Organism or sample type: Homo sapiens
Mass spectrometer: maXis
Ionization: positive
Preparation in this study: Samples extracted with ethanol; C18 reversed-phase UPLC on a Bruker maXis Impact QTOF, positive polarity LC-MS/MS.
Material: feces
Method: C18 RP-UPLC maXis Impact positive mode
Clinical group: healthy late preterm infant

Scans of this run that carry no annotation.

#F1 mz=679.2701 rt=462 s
184.079 = 4
337.116 = 53
338.117 = 11
365.147 = 100
366.151 = 22
677.499 = 52

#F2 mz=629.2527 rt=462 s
89.062 = 2
133.090 = 8
163.080 = 2
177.116 = 1
189.022 = 2
261.118 = 23
262.123 = 6
317.184 = 2
325.209 = 5
337.122 = 2
409.137 = 32
410.140 = 8
411.141 = 1
507.211 = 6
508.208 = 2
611.487 = 1
627.409 = 2
629.252 = 100

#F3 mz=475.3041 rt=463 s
123.012 = 31
141.023 = 85
142.025 = 10
143.038 = 4
151.007 = 7
159.034 = 82
160.039 = 5
169.019 = 100
170.023 = 11
187.030 = 90
188.033 = 9
197.013 = 15
215.026 = 31
216.036 = 4
225.084 = 10
243.100 = 7
271.086 = 5
473.347 = 6

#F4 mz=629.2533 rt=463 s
133.091 = 4
163.084 = 2
177.119 = 3
261.118 = 25
262.123 = 3
287.100 = 2
325.209 = 3
337.113 = 2
338.117 = 1
409.065 = 1
409.138 = 25
410.143 = 8
411.148 = 1
507.214 = 10
508.222 = 4
611.497 = 1
627.406 = 1
629.253 = 100

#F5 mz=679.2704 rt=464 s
184.080 = 4
337.115 = 50
338.120 = 10
365.147 = 100
366.152 = 23
677.502 = 34

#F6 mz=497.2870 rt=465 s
85.104 = 4
89.062 = 4
133.091 = 6
147.123 = 4
367.160 = 4
367.222 = 5
395.219 = 11
441.225 = 14
442.224 = 5
495.371 = 7
497.285 = 100

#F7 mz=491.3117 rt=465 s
187.032 = 4
487.374 = 4
488.378 = 100
489.379 = 29
491.312 = 84

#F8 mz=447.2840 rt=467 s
167.073 = 3
179.076 = 7
259.044 = 6
315.104 = 6
333.116 = 4
389.177 = 11
444.350 = 92
445.246 = 18
445.303 = 7
445.352 = 22
447.283 = 100

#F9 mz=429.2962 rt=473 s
125.063 = 23
125.100 = 32
127.040 = 13
151.080 = 100
152.085 = 12
161.064 = 12
169.091 = 10
179.076 = 84
180.079 = 11
197.086 = 71
198.090 = 14
202.116 = 9
207.073 = 22
225.083 = 97
226.087 = 14
243.096 = 9
427.321 = 17
427.348 = 21

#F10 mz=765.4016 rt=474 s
184.079 = 3
337.114 = 33
338.118 = 6
451.278 = 100
452.282 = 27

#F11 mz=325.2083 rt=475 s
149.062 = 16
184.212 = 25
186.227 = 100
187.229 = 16
215.028 = 30
325.209 = 38

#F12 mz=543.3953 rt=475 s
117.092 = 19
133.089 = 41
175.135 = 16
233.180 = 20
283.271 = 16
313.210 = 32
331.214 = 17
337.114 = 100
389.254 = 16
447.304 = 33
448.297 = 26
505.341 = 16
506.347 = 24
541.358 = 24
541.424 = 16

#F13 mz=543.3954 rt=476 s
81.034 = 18
117.094 = 54
133.091 = 19
175.137 = 43
233.083 = 20
337.115 = 100
371.252 = 25
389.260 = 34
447.300 = 39
505.344 = 36
541.367 = 26

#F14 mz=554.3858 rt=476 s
175.141 = 3
225.052 = 2
551.386 = 7
551.652 = 3
551.884 = 2
554.387 = 100

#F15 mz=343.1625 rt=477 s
105.036 = 100
106.040 = 5
163.080 = 81
164.084 = 11
197.018 = 4
267.060 = 5

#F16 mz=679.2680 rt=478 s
184.080 = 5
337.114 = 52
338.117 = 10
365.145 = 100
366.149 = 22
367.153 = 4
677.498 = 12

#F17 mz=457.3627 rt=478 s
105.035 = 8
109.105 = 7
135.120 = 13
145.105 = 8
149.064 = 11
149.137 = 7
159.121 = 6
161.139 = 10
173.137 = 6
177.132 = 6
179.077 = 5
191.186 = 13
192.190 = 6
203.150 = 9
257.195 = 6
331.220 = 8
421.357 = 6
457.361 = 100

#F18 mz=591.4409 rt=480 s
247.248 = 3
317.181 = 5
411.373 = 100
412.377 = 31
413.379 = 6
429.383 = 4
589.442 = 31
591.445 = 3

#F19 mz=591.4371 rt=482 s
69.072 = 3
109.103 = 5
123.121 = 3
247.251 = 7
265.262 = 4
279.240 = 5
311.302 = 7
317.174 = 5
337.115 = 4
411.371 = 78
412.376 = 20
413.378 = 4
589.441 = 100

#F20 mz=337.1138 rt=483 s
149.136 = 3
292.269 = 11
337.115 = 100

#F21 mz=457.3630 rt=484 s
137.136 = 3
147.119 = 3
149.063 = 6
173.137 = 4
175.153 = 8
189.168 = 4
203.148 = 3
203.188 = 4
403.338 = 4
421.358 = 41
422.364 = 8
437.351 = 18
439.365 = 11
440.371 = 3
455.364 = 87
457.361 = 100

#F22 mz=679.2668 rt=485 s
184.080 = 3
337.113 = 40
338.118 = 8
365.145 = 100
366.149 = 21
677.497 = 7

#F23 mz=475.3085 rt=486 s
89.024 = 4
147.120 = 4
175.022 = 3
185.013 = 6
251.053 = 89
252.058 = 13
307.117 = 100
308.122 = 16
309.127 = 4
363.182 = 92
364.183 = 21
419.246 = 14

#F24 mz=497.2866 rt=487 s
89.062 = 6
133.090 = 7
177.119 = 3
261.117 = 2
269.144 = 2
337.113 = 3
365.203 = 13
366.205 = 7
385.155 = 14
386.149 = 3
393.202 = 2
439.211 = 3
441.223 = 31
442.226 = 12
495.269 = 18
495.351 = 3
497.287 = 100

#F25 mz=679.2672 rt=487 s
184.080 = 3
337.114 = 51
338.117 = 12
365.146 = 100
366.148 = 23
367.149 = 4
677.498 = 4

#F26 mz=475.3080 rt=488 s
251.054 = 77
252.057 = 11
307.075 = 5
307.118 = 100
308.121 = 17
363.181 = 94
364.183 = 23
365.189 = 3
419.246 = 8
420.244 = 4

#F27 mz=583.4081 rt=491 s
117.095 = 3
175.140 = 2
180.994 = 3
267.165 = 2
337.111 = 4
389.265 = 3
447.308 = 3
505.347 = 3
580.387 = 3
580.907 = 2
581.410 = 3
583.407 = 100

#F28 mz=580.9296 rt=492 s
133.092 = 9
180.993 = 44
199.007 = 16
235.006 = 53
237.058 = 13
244.985 = 23
263.003 = 100
264.005 = 14
267.161 = 19
291.070 = 13
295.091 = 9
319.063 = 14
337.114 = 27
371.257 = 12
375.126 = 17
393.144 = 11
449.205 = 20
505.347 = 13

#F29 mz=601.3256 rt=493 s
177.035 = 2
179.073 = 12
259.042 = 14
315.105 = 33
316.110 = 5
443.191 = 3
445.207 = 2
471.187 = 9
472.188 = 2
499.255 = 12
500.258 = 3
501.271 = 5
502.268 = 1
527.251 = 13
528.251 = 4
545.260 = 15
546.265 = 5
601.326 = 100

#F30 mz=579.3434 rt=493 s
152.999 = 7
162.984 = 7
180.995 = 48
199.005 = 10
216.996 = 7
219.012 = 8
235.006 = 34
237.058 = 8
244.991 = 21
263.002 = 100
264.004 = 9
281.012 = 4
291.071 = 4
319.066 = 17
337.077 = 3
375.129 = 5
393.142 = 5
449.205 = 8
